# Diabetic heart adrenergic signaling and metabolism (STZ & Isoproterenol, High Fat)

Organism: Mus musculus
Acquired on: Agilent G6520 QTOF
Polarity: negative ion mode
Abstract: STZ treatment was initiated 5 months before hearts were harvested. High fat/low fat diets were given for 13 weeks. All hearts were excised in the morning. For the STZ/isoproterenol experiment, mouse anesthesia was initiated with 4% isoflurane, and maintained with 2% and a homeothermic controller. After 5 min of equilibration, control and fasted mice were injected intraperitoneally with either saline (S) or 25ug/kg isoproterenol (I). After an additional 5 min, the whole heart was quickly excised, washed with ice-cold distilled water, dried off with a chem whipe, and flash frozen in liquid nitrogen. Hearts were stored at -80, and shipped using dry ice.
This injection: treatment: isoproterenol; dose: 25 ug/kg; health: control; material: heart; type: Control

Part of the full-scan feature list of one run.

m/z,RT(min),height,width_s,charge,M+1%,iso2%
406.139,31.77,2.3e3,198,-,-,-
840.538,31.77,1.7e3,103,-,-,-
120.029,31.80,9.4e2,52,-,-,-
309.205,31.80,9.2e2,11,-,-,-
724.492,31.82,2.5e3,126,-,-,-
745.463,31.82,1.6e3,59,-,-,-
959.933,31.82,1.1e3,7,-,-,-
285.086,31.82,9.9e2,20,-,-,-
848.539,31.83,2.1e3,32,-,-,-
809.549,31.83,1.4e3,73,-,-,-
680.547,31.83,8.7e2,39,-,-,-
838.520,31.85,1.2e3,129,-,-,-
233.031,31.85,8.4e2,24,-,-,-
280.968,31.88,1.0e3,17,-,-,-
841.540,31.88,9.5e2,77,-,-,-
759.532,31.92,1.1e3,9,-,-,-
770.524,31.92,1.0e3,16,1,65,-
744.523,31.92,8.2e2,13,-,-,-
465.109,31.93,9.9e2,30,-,-,-
289.043,31.93,9.9e2,45,-,-,-
892.561,31.95,8.6e2,10,-,-,-
759.518,31.97,8.2e2,11,-,-,-
766.502,31.98,2.0e3,152,1,50,-
1025.323,31.98,1.4e3,55,-,-,-
762.484,31.98,1.0e3,30,-,-,-
866.541,32.00,1.4e3,78,-,-,-
316.864,32.00,9.6e2,19,-,-,-
896.568,32.03,4.0e3,107,1,53,-
331.250,32.03,1.3e3,66,-,-,-
443.106,32.03,1.2e3,12,-,-,-
247.030,32.05,1.1e3,26,-,-,-
593.545,32.05,8.2e2,37,-,-,-
755.469,32.07,1.2e3,25,-,-,-
825.555,32.07,8.1e2,24,-,-,-
1026.322,32.08,9.5e2,36,-,-,-
636.185,32.08,8.9e2,67,-,-,-
873.558,32.12,1.2e3,68,1,41,-
247.036,32.13,8.3e2,8,-,-,-
1023.321,32.15,1.7e3,57,1,75,-
751.504,32.15,1.6e3,88,-,-,-
898.569,32.15,8.2e2,77,-,-,-
755.484,32.21,9.1e2,15,-,-,-
325.018,32.21,8.5e2,9,-,-,-
746.479,32.25,1.5e3,28,-,-,-
959.936,32.25,1.4e3,31,-,-,-
803.542,32.26,8.6e2,7,-,-,-
198.942,32.31,1.2e3,53,-,-,-
259.908,32.31,8.1e2,15,-,-,-
698.486,32.33,2.9e3,146,-,-,-
880.551,32.35,9.0e2,17,-,-,-
752.497,32.36,2.1e3,59,-,-,-
817.547,32.36,1.2e3,32,-,-,-
878.549,32.36,8.2e2,48,-,-,-
176.034,32.38,1.9e3,273,-,-,-
233.015,32.38,8.4e2,7,-,-,-
842.527,32.40,9.9e2,53,1,48,-
807.495,32.40,9.2e2,9,-,-,-
795.534,32.41,1.0e3,17,-,-,-
753.495,32.43,1.0e3,34,-,-,-
668.547,32.43,9.1e2,43,-,-,-
770.536,32.45,1.7e3,60,1,47,-
683.556,32.45,8.6e2,29,-,-,-
247.032,32.46,1.2e3,25,-,-,-
284.252,32.48,1.1e3,15,-,-,-
779.513,32.48,8.5e2,17,-,-,-
138.933,32.48,8.1e2,15,-,-,-
726.489,32.50,3.2e3,66,1,41,-
761.498,32.53,3.5e3,72,1,37,-
784.551,32.53,3.3e3,61,-,-,-
849.531,32.53,1.6e3,68,-,-,-
912.531,32.55,1.1e3,76,-,-,-
465.105,32.55,9.6e2,13,-,-,-
848.545,32.56,4.0e3,60,-,-,-
721.448,32.56,1.8e3,57,-,-,-
592.541,32.56,1.2e3,46,-,-,-
785.553,32.58,1.9e3,58,-,-,-
817.544,32.58,1.5e3,45,-,-,-
786.506,32.58,1.4e3,30,-,-,-
1121.972,32.58,8.6e2,11,-,-,-
247.029,32.60,1.2e3,8,-,-,-
631.518,32.60,9.2e2,102,-,-,-
778.524,32.61,1.8e3,37,1,42,-
823.532,32.63,2.3e3,79,1,35,-
253.201,32.63,8.2e2,47,-,-,-
754.511,32.65,1.4e3,47,-,-,-
758.481,32.65,1.0e3,28,1,63,-
289.044,32.70,1.2e3,80,-,-,-
284.251,32.71,1.2e3,57,-,-,-
618.553,32.71,8.4e2,54,-,-,-
793.527,32.73,1.1e3,20,-,-,-
771.537,32.73,8.1e2,17,-,-,-
880.554,32.73,8.1e2,17,-,-,-
233.033,32.75,9.5e2,9,-,-,-
630.516,32.76,2.0e3,153,-,-,-
911.530,32.76,1.7e3,66,-,-,-
804.543,32.78,1.3e3,73,-,-,-
465.108,32.78,1.1e3,31,-,-,-
257.910,32.78,8.7e2,87,-,-,-
778.529,32.80,1.4e3,44,-,-,-
711.908,32.81,8.6e2,71,-,-,-
684.552,32.84,8.6e2,22,-,-,-
848.530,32.86,3.2e3,6,-,-,-
894.574,32.86,1.1e3,42,-,-,-
257.907,32.86,8.5e2,8,-,-,-
882.545,32.88,1.5e3,72,-,-,-
906.584,32.89,1.3e3,71,-,-,-
325.016,32.89,8.9e2,34,-,-,-
232.989,32.91,8.3e2,9,-,-,-
909.560,32.93,1.4e3,72,-,-,-
442.114,32.93,1.2e3,114,-,-,-
271.084,32.93,8.1e2,27,-,-,-
818.528,32.94,1.5e3,22,-,-,-
883.543,32.94,8.4e2,46,-,-,-
806.555,32.96,1.1e3,40,-,-,-
629.520,32.98,1.9e3,150,-,-,-
700.484,32.98,1.1e3,30,-,-,-
751.498,32.98,9.5e2,24,-,-,-
232.910,32.99,1.4e3,76,-,-,-
780.536,32.99,1.0e3,47,-,-,-
884.542,32.99,8.4e2,105,-,-,-
818.520,33.01,1.7e3,19,-,-,-
907.586,33.01,9.0e2,81,-,-,-
866.525,33.04,2.0e3,56,-,-,-
840.504,33.08,1.7e3,48,-,-,-
465.103,33.08,1.1e3,20,-,-,-
247.033,33.09,1.1e3,7,-,-,-
256.222,33.09,9.7e2,61,-,-,-
146.020,33.09,8.9e2,9,-,-,-
120.030,33.11,8.6e2,50,-,-,-
868.536,33.13,1.0e3,37,-,-,-
908.567,33.16,1.9e3,65,-,-,-
878.552,33.16,8.5e2,18,-,-,-
850.488,33.18,1.0e3,24,1,54,-
841.504,33.18,9.1e2,40,-,-,-
681.544,33.19,1.2e3,46,-,-,-
890.526,33.19,9.9e2,27,-,-,-
592.542,33.19,9.7e2,85,-,-,-
422.211,33.19,9.0e2,99,-,-,-
684.563,33.21,1.0e3,85,1,52,-
233.027,33.21,8.6e2,7,-,-,-
900.533,33.23,3.2e3,82,-,-,-
867.527,33.23,1.2e3,53,-,-,-
803.549,33.24,1.4e3,27,-,-,-
885.517,33.29,1.1e3,16,-,-,-
325.014,33.29,8.9e2,20,-,-,-
938.964,33.29,8.4e2,53,-,-,-
232.986,33.29,8.4e2,41,-,-,-
603.934,33.31,1.1e3,126,-,-,-
391.269,33.31,9.3e2,58,-,-,-
901.536,33.33,1.2e3,74,-,-,-
803.546,33.34,1.1e3,89,-,-,-
618.551,33.36,9.0e2,34,-,-,-
519.087,33.38,1.3e3,140,-,-,-
233.031,33.38,9.9e2,25,-,-,-
751.507,33.38,8.2e2,34,-,-,-
146.017,33.41,8.3e2,36,-,-,-
325.015,33.46,1.1e3,51,-,-,-
406.137,33.47,1.5e3,10,-,-,-
817.536,33.47,1.1e3,16,-,-,-
1121.978,33.52,8.2e2,98,-,-,-
176.033,33.54,1.6e3,17,-,-,-
465.105,33.54,1.3e3,6,-,-,-
198.942,33.54,1.1e3,84,-,-,-
329.234,33.54,1.0e3,28,-,-,-
657.530,33.56,1.3e3,12,-,-,-
683.557,33.57,1.2e3,129,-,-,-
672.529,33.57,9.3e2,48,-,-,-
136.882,33.57,8.5e2,74,-,-,-
819.553,33.59,9.6e2,9,-,-,-
253.203,33.61,8.2e2,32,-,-,-
672.536,33.62,8.5e2,9,-,-,-
289.042,33.64,1.1e3,13,-,-,-
908.569,33.66,1.2e3,25,-,-,-
176.035,33.66,1.0e3,8,-,-,-
232.988,33.67,8.0e2,11,-,-,-
637.182,33.69,1.1e3,179,-,-,-
828.958,33.71,1.1e3,152,-,-,-
136.926,33.71,9.7e2,61,-,-,-
851.472,33.72,8.7e2,41,-,-,-
703.469,33.74,1.3e3,82,1,51,-
871.568,33.76,1.2e3,74,-,-,-
959.946,33.77,1.1e3,14,-,-,-
817.538,33.79,1.2e3,11,-,-,-
285.083,33.79,1.1e3,140,1,27,-
834.519,33.81,1.3e3,34,-,-,-
817.527,33.82,1.3e3,7,-,-,-
828.967,33.82,8.1e2,8,-,-,-
819.562,33.84,1.1e3,16,-,-,-
256.223,33.84,8.7e2,20,-,-,-
702.469,33.86,1.1e3,95,-,-,-
465.117,33.87,1.1e3,8,-,-,-
818.533,33.91,1.6e3,15,-,-,-
895.587,33.91,9.1e2,86,-,-,-
684.559,33.92,8.4e2,19,-,-,-
329.235,33.94,1.3e3,64,-,-,-
232.990,33.94,8.4e2,7,-,-,-
747.486,33.96,1.6e3,93,-,-,-
794.529,33.99,1.2e3,57,-,-,-
702.475,33.99,9.7e2,13,-,-,-
817.546,34.01,1.3e3,10,-,-,-
